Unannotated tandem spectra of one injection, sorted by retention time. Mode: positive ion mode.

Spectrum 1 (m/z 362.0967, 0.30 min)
INTENSE (> 30 %): 85.0291, 97.0279, 105.0329, 145.0489, 158.9965, 163.0740, 164.0818, 203.0555

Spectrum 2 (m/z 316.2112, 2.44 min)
FAINT (≤ 5 %): 81.0695, 169.0535 | MODERATE (5–30 %): 84.0822, 123.1178, 128.1083, 149.0111, 150.0608, 316.2149 | INTENSE (> 30 %): 102.0912, 105.0330, 149.0586

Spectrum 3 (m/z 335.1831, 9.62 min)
INTENSE (> 30 %): 123.0428, 123.0778, 159.1191, 163.0739, 165.0531, 209.0757, 247.1317, 275.1246, 277.1405, 277.1776, 279.1504, 333.1660, 333.2050, 335.1801

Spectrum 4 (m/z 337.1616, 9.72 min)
INTENSE (> 30 %): 69.0706, 95.0849, 109.0998, 123.0430, 135.1167, 183.0627, 193.0814, 209.0770, 277.1342, 277.1796, 279.1561, 284.2983, 335.1440, 337.1608

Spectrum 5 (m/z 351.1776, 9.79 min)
INTENSE (> 30 %): 83.0850, 86.0961, 109.1014, 123.0433, 123.0780, 179.1044, 193.0837, 223.0913, 237.1083, 284.2934, 293.1360, 349.1844, 349.2756, 351.1759

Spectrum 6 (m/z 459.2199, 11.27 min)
MODERATE (5–30 %): 74.0973, 165.0506, 179.0690, 195.0983, 237.1066, 253.1049, 269.1345, 329.1584 | INTENSE (> 30 %): 123.0411, 137.0558, 181.0839, 183.0610, 197.0782, 255.1195

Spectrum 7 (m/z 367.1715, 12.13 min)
FAINT (≤ 5 %): 123.0409, 123.0797, 209.0781 | MODERATE (5–30 %): 74.0975, 184.8855 | INTENSE (> 30 %): 365.1046

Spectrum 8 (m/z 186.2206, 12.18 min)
FAINT (≤ 5 %): 119.9704 | MODERATE (5–30 %): 98.9615, 100.9571, 114.9562, 115.9623, 117.9764, 126.9665, 128.9628, 130.9506, 132.9654, 150.9564 | INTENSE (> 30 %): 116.9713, 118.9667, 148.9611

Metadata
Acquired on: maXis
Study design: Preterm infants born to mothers with or without a history of asthma were followed in the NICU. Stool (FS) and breast milk feed (BMS) samples were profiled by untargeted LC-MS/MS to compare metabolomes between maternal asthma and control groups over the first weeks of life.
Method: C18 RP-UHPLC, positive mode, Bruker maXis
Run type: blank
Project: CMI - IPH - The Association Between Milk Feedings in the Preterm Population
